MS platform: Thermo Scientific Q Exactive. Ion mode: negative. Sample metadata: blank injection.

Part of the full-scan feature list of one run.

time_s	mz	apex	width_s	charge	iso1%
110	75.008	8.9e5	33	-	-
111	666.059	2.5e5	8	1	45
113	490.281	1.9e5	9	-	-
114	100.946	2.6e6	9	-	-
114	101.024	3.5e5	52	-	-
114	98.949	8.0e6	9	-	-
114	489.277	6.1e5	8	-	-
114	148.952	4.3e5	9	-	-
116	473.282	4.3e5	8	1	28
116	293.179	3.6e5	8	-	-
117	265.148	1.7e6	8	1	12
117	309.174	2.4e5	8	1	16
117	172.991	2.2e5	5	-	-
118	250.145	2.2e5	8	1	17
119	339.200	2.8e6	8	1	20
119	325.184	4.9e6	8	1	20
119	311.169	5.1e6	7	1	18
120	297.153	1.7e6	7	1	17
120	315.137	2.6e5	7	-	-
121	283.110	2.6e5	7	-	-
123	213.964	4.6e5	7	-	-
124	126.905	1.7e6	20	-	-
130	497.167	4.0e5	5	1	27
130	255.088	3.1e5	5	2	31
130	249.078	2.7e5	4	2	37
130	248.080	3.5e6	5	2	27
131	91.030	1.9e5	17	-	-
132	241.072	5.2e5	5	2	24
134	185.028	1.8e5	6	-	-
134	82.954	3.7e5	9	-	-
134	367.358	2.1e5	7	1	27
135	137.024	3.7e5	8	1	8
135	325.311	2.2e5	7	-	-
137	171.012	6.3e5	5	1	9
137	339.327	2.1e5	7	-	-
137	311.295	2.6e6	5	-	-
137	179.038	7.9e5	29	-	-
138	110.976	5.5e5	1	-	-
138	87.045	5.9e5	28	-	-
138	312.299	5.3e5	5	-	-
138	115.076	7.1e5	31	-	-
138	120.038	2.1e5	50	-	-
138	71.013	1.9e5	2	-	-
139	343.285	3.8e6	5	1	25
139	567.535	8.6e5	4	1	48
139	269.139	6.6e5	5	1	26
139	379.252	5.8e5	5	1	22
139	329.270	5.7e5	4	1	14
139	297.280	2.9e5	5	-	-
139	81.046	2.3e5	33	-	-
139	365.267	1.8e5	4	-	-
139	283.264	2.4e8	5	1	20
139	235.953	4.0e5	18	-	-
139	281.248	9.5e6	5	1	20
140	269.248	2.2e6	5	1	17
140	286.272	3.6e5	4	-	-
140	103.040	1.7e5	51	-	-
140	106.041	3.1e6	1	1	5
140	110.976	1.3e6	2	-	-
140	83.025	1.1e6	5	-	-
140	109.041	4.3e5	9	-	-
140	105.046	3.7e5	53	-	-
140	72.009	3.5e5	51	-	-
140	91.030	3.5e5	2	-	-
140	95.980	3.4e5	38	-	-
140	132.057	3.1e5	1	-	-
140	107.036	2.8e5	1	-	-
140	92.025	2.3e5	4	-	-
140	120.057	2.1e5	1	-	-
140	118.041	2.1e5	14	-	-
140	141.020	1.7e5	35	-	-
140	118.005	8.8e5	4	-	-
140	284.417	2.0e5	4	-	-
140	114.020	1.8e5	50	-	-
141	539.504	1.6e6	4	1	38
141	279.233	1.4e6	5	1	22
141	351.221	7.8e5	5	1	23
141	339.927	1.9e5	7	-	-
141	255.233	3.1e8	5	1	18
141	315.254	6.1e6	5	1	20
141	511.472	1.4e6	3	1	34
141	253.218	5.2e5	6	-	-
141	341.269	4.6e5	5	-	-
141	110.976	1.5e6	7	-	-
141	73.029	1.0e6	29	-	-
141	187.097	5.9e5	5	-	-
141	301.238	4.8e5	5	1	21
142	146.966	1.9e6	15	-	-
142	161.108	9.5e5	54	-	-
142	171.102	8.7e5	6	1	12
142	337.236	2.4e5	5	-	-
142	447.134	1.7e6	4	1	24
142	95.025	4.2e5	51	-	-
142	76.970	3.5e5	27	-	-
142	256.106	3.5e5	5	-	-
142	241.217	2.5e6	5	1	16
142	73.029	1.1e6	9	-	-
142	101.061	8.0e5	33	-	-
142	157.087	1.9e5	50	-	-
142	75.008	5.6e5	15	-	-
142	249.150	2.2e5	5	-	-
143	118.005	8.0e5	1	1	9
143	101.981	1.9e5	15	-	-
143	175.124	1.8e5	52	-	-
143	115.007	2.5e5	55	-	-
143	96.960	2.0e5	2	-	-
143	227.201	4.8e6	5	1	16
143	303.232	3.3e5	5	1	27
143	655.421	1.9e5	8	-	-
144	299.201	2.3e6	5	1	24
144	255.098	8.4e5	7	1	17
144	87.045	6.4e5	9	-	-
144	71.013	1.9e5	10	-	-
144	96.009	1.8e5	10	-	-
144	301.217	6.9e5	5	-	-
144	629.526	5.0e5	9	-	-
144	101.061	8.1e5	8	-	-
144	679.316	2.2e5	7	1	44
145	293.176	5.3e5	5	1	17
145	313.238	1.9e5	6	-	-
145	627.520	5.4e6	9	1	41
145	695.311	1.5e6	8	1	44
145	297.243	1.3e6	5	1	17
145	213.186	5.7e5	5	-	-
145	697.290	2.9e5	9	-	-
145	255.105	4.0e5	3	-	-
147	199.170	3.0e6	5	1	13
147	295.228	2.0e5	8	-	-
147	472.935	1.8e5	8	-	-
148	420.964	4.3e5	8	-	-
148	470.938	3.1e5	8	1	18
148	418.968	2.3e5	7	-	-
148	518.914	2.3e5	8	-	-
148	436.977	2.1e5	8	1	22
148	655.551	2.2e6	9	1	44
148	233.154	1.6e6	8	1	17
148	269.212	7.2e5	6	1	18
148	422.961	3.7e5	7	1	16
148	701.557	3.6e5	8	-	-
148	454.926	3.5e5	8	1	15
148	468.941	3.3e5	8	-	-
148	482.956	3.0e5	7	1	14
148	434.980	2.9e5	8	-	-
148	516.917	2.2e5	8	-	-
148	408.946	2.2e5	7	-	-
148	394.904	2.2e5	7	-	-
148	504.899	2.1e5	8	-	-
148	458.919	2.0e5	6	-	-
148	502.902	1.9e5	8	-	-
148	387.004	1.8e5	7	-	-
148	452.929	1.9e5	8	-	-
148	396.901	1.9e5	8	-	-
148	448.996	1.8e5	8	-	-
149	406.949	2.9e5	7	-	-
149	106.041	2.6e6	2	1	6
149	83.025	9.9e5	7	-	-
149	91.030	2.5e5	4	-	-
149	107.036	2.1e5	2	-	-
149	92.025	1.7e5	7	-	-
150	118.005	7.7e5	15	-	-
150	250.145	5.8e5	8	1	17
150	86.025	3.4e5	41	-	-
150	132.057	2.5e5	2	-	-
150	118.041	1.8e5	10	-	-
150	185.154	5.0e5	6	-	-
150	98.949	6.3e5	13	-	-
150	91.022	3.7e5	2	-	-
151	299.259	5.8e5	7	1	25
151	219.175	5.5e5	5	1	14
151	205.159	1.6e7	5	1	16
151	94.981	5.3e6	41	-	-
151	265.181	1.2e6	5	1	16
151	396.348	9.6e5	4	1	26
151	76.970	4.2e5	11	-	-
151	98.025	3.3e5	45	-	-
151	257.176	3.0e5	5	-	-
151	105.989	2.3e5	22	-	-
151	152.035	1.8e5	13	-	-
151	119.017	2.2e6	37	1	6
151	89.024	1.7e6	51	1	5
151	283.080	1.3e6	6	1	19
151	138.020	7.2e5	7	-	-
151	242.176	3.9e5	4	-	-
151	402.020	2.2e5	6	-	-
151	491.183	2.1e5	5	-	-
151	385.331	1.7e5	3	-	-
152	165.041	5.8e6	6	1	5
152	126.905	1.4e6	32	-	-
152	166.040	6.5e5	6	-	-
152	87.009	3.9e5	54	-	-
152	444.249	2.7e5	4	-	-
152	154.994	2.4e5	20	-	-
152	122.033	2.3e5	51	-	-
152	85.999	2.1e5	13	-	-
152	135.045	2.1e5	51	-	-
152	343.170	2.0e5	4	-	-
152	88.004	1.9e5	7	-	-
152	122.025	1.8e5	4	-	-
152	248.173	1.8e5	3	-	-
152	313.078	7.6e6	4	-	-
152	171.139	2.0e6	6	1	12
152	149.009	7.8e5	6	-	-
152	115.921	6.7e5	22	-	-
152	85.029	3.9e5	42	-	-
152	146.025	2.8e5	7	-	-
152	166.062	2.3e5	22	-	-
152	119.947	2.3e5	5	-	-
152	698.290	1.9e5	11	1	42
152	225.062	1.8e5	4	-	-
152	156.998	1.8e5	14	-	-
152	135.971	1.3e6	39	-	-
152	129.056	5.1e5	27	-	-
152	130.944	3.3e5	4	-	-
152	448.327	2.9e5	3	-	-
152	387.096	2.4e5	3	-	-
152	373.046	2.2e5	4	-	-
152	141.092	2.2e5	3	-	-
153	314.078	1.5e6	4	-	-
153	265.074	1.1e6	43	1	9
153	443.247	7.7e5	7	-	-
153	297.047	6.1e5	4	-	-
153	129.092	4.9e5	42	-	-
153	613.541	4.8e5	4	1	49
153	156.991	3.2e5	53	-	-
153	529.446	3.0e5	3	-	-
153	501.416	2.2e5	2	-	-
153	299.026	2.0e5	5	-	-
153	403.306	1.0e7	11	1	16
153	445.353	5.9e6	7	1	24
153	315.075	9.5e5	4	-	-
153	247.170	8.4e5	5	-	-
153	253.144	7.7e5	4	1	14
153	267.090	6.6e5	19	-	-
153	271.228	6.3e5	5	1	13
153	359.047	3.8e5	5	-	-
153	100.986	3.8e5	6	-	-
153	473.383	3.2e5	4	-	-
153	154.993	2.7e5	5	-	-
153	143.071	2.5e5	54	-	-
153	105.989	2.3e5	1	-	-
153	136.991	2.0e5	5	-	-
153	159.102	1.9e5	2	-	-
153	421.299	3.0e6	10	1	13
153	404.300	1.8e6	5	1	30
153	361.186	1.4e6	5	-	-
153	457.227	6.0e5	4	1	39
153	515.431	5.3e5	5	-	-
153	776.632	5.2e5	3	-	-
153	418.607	5.0e5	2	-	-
153	209.154	2.9e5	3	-	-
153	325.184	2.1e5	5	-	-
153	84.009	2.1e5	11	-	-
153	283.109	4.4e5	4	-	-
153	255.100	2.6e5	2	-	-
154	467.243	4.6e5	4	-	-
154	420.296	1.3e7	10	-	-
154	157.123	4.3e6	6	1	12
154	301.166	9.7e5	5	-	-
154	775.630	8.2e5	5	-	-
154	78.919	3.3e5	3	-	-
154	371.066	2.9e5	2	-	-
154	437.227	2.7e5	2	-	-
154	417.602	2.9e6	3	1	30
154	723.595	2.8e6	3	1	41
154	487.401	7.5e5	5	-	-
154	211.134	5.7e5	4	-	-
154	722.598	5.3e5	3	-	-
154	80.917	4.9e5	3	-	-
154	362.268	1.8e5	3	-	-
155	417.322	7.4e8	9	1	26
155	417.049	3.9e6	9	-	-
155	389.544	3.0e6	2	-	-
155	134.047	1.3e6	9	-	-
155	597.367	3.7e5	5	-	-
155	429.195	3.3e5	3	-	-
155	225.031	3.2e5	5	-	-
155	393.277	2.3e7	7	1	22
155	401.291	4.0e6	8	1	29
155	285.270	3.0e6	7	-	-
155	400.306	8.2e5	8	-	-
155	283.264	1.4e8	7	-	-
155	357.301	1.0e7	8	1	27
155	106.041	4.6e6	1	-	-
155	417.041	2.9e6	4	-	-
155	83.025	2.6e6	2	-	-
155	715.609	1.9e6	5	1	61
155	311.295	1.5e6	7	1	31
155	688.581	1.1e6	5	-	-
155	109.041	4.6e5	1	-	-
156	415.306	1.4e6	8	1	33
156	719.568	9.7e5	7	-	-
156	418.056	7.0e5	2	-	-
156	284.267	2.8e7	7	-	-
156	695.564	5.4e6	5	1	44
156	224.027	2.2e6	7	-	-
156	747.598	1.2e6	7	1	53
156	100.737	7.0e5	7	-	-
156	269.248	6.8e5	3	-	-
156	362.189	4.8e5	3	-	-
156	569.336	4.4e5	5	-	-
156	239.059	5.0e7	8	1	3
156	223.028	1.6e7	8	-	-
156	240.058	6.6e6	8	1	8
156	366.250	2.7e6	7	-	-
156	390.048	1.4e6	3	-	-
156	694.567	1.3e6	6	-	-
156	299.080	1.1e6	7	-	-
156	117.929	4.2e5	2	-	-
157	666.536	1.2e6	5	-	-
157	689.584	2.2e5	4	-	-
157	389.038	5.1e6	2	-	-
157	659.546	1.8e6	6	-	-
157	377.273	5.7e5	5	-	-
157	389.291	1.3e9	9	1	23
157	255.233	1.5e8	8	-	-
157	389.536	7.0e6	5	1	17
157	241.056	4.8e6	8	-	-
157	367.243	4.1e6	8	-	-
157	417.594	3.2e6	2	-	-
157	687.577	2.7e6	5	-	-
157	376.280	2.1e6	10	-	-
157	393.301	6.7e5	8	-	-
157	100.869	1.8e5	8	-	-
158	329.270	8.9e6	8	1	23
158	667.532	4.7e6	5	1	43
158	373.259	3.8e6	8	1	24
158	106.041	1.5e6	2	-	-
158	720.571	4.5e5	4	-	-
158	311.169	3.9e5	4	-	-
158	97.450	3.8e5	5	-	-
158	116.928	2.7e6	9	-	-
158	372.275	1.4e6	7	-	-
158	163.076	8.9e5	4	-	-
158	249.026	3.9e5	2	-	-
158	391.296	4.6e7	9	1	13
158	256.236	2.6e7	8	1	8
158	375.275	1.0e7	12	-	-
158	389.045	7.1e6	9	1	22
158	392.265	6.8e6	9	-	-
158	389.530	3.7e6	7	-	-
158	376.269	2.3e6	9	-	-
158	362.262	1.7e6	7	-	-
158	417.587	1.6e6	2	-	-
158	225.025	1.5e6	8	-	-
158	87.045	7.3e5	12	-	-
158	224.032	5.4e5	5	-	-
159	365.246	1.3e7	8	-	-
159	431.301	3.2e6	6	1	27
159	660.550	8.7e5	6	-	-
159	297.243	7.3e5	4	-	-
159	371.281	5.7e5	5	-	-
159	585.510	2.1e5	7	-	-
159	299.025	1.9e5	2	-	-
159	368.247	8.7e5	9	-	-
159	213.149	2.0e5	6	-	-
159	149.061	8.9e5	4	-	-
159	401.326	7.0e5	4	-	-
159	475.196	4.5e5	5	-	-
159	97.029	3.7e5	3	-	-
160	143.108	2.1e6	7	-	-
160	133.066	8.3e5	6	-	-
160	437.304	4.3e5	5	-	-
160	166.983	3.6e5	3	-	-
160	144.975	3.4e5	2	-	-
160	743.473	3.0e6	6	1	49
160	449.173	2.8e6	7	1	30
160	771.504	2.3e6	7	1	44
160	458.190	1.1e6	5	-	-
160	227.201	8.6e5	8	-	-
160	473.217	1.1e8	7	1	28
160	413.196	1.2e7	7	1	31
160	361.259	9.1e6	7	-	-
160	279.123	5.5e6	6	-	-
160	803.494	3.0e6	5	1	37
160	461.347	2.7e6	6	-	-
160	827.400	2.1e6	5	1	55
160	417.043	1.5e6	9	-	-
160	831.525	1.4e6	6	1	59
160	255.362	6.1e5	5	-	-
160	472.884	5.0e5	5	2	84
160	85.029	4.9e5	8	-	-
160	473.542	4.8e5	4	-	-
160	373.278	3.5e5	4	-	-
160	389.052	2.8e6	3	1	43
160	145.051	6.8e5	6	-	-
160	751.460	4.6e5	3	-	-
160	219.102	3.5e5	4	-	-
161	457.186	3.3e6	8	-	-
161	451.169	8.2e5	6	-	-
161	269.212	7.6e5	5	1	12
161	429.194	7.1e5	11	-	-
161	217.042	6.9e5	4	-	-
161	422.303	3.2e5	5	-	-
161	459.202	8.3e5	7	-	-
161	887.421	7.3e5	5	-	-
161	473.555	3.8e5	4	-	-
161	120.038	2.6e5	4	-	-
161	215.015	4.1e5	7	-	-
161	363.265	3.1e5	3	-	-
161	241.217	2.6e5	5	-	-
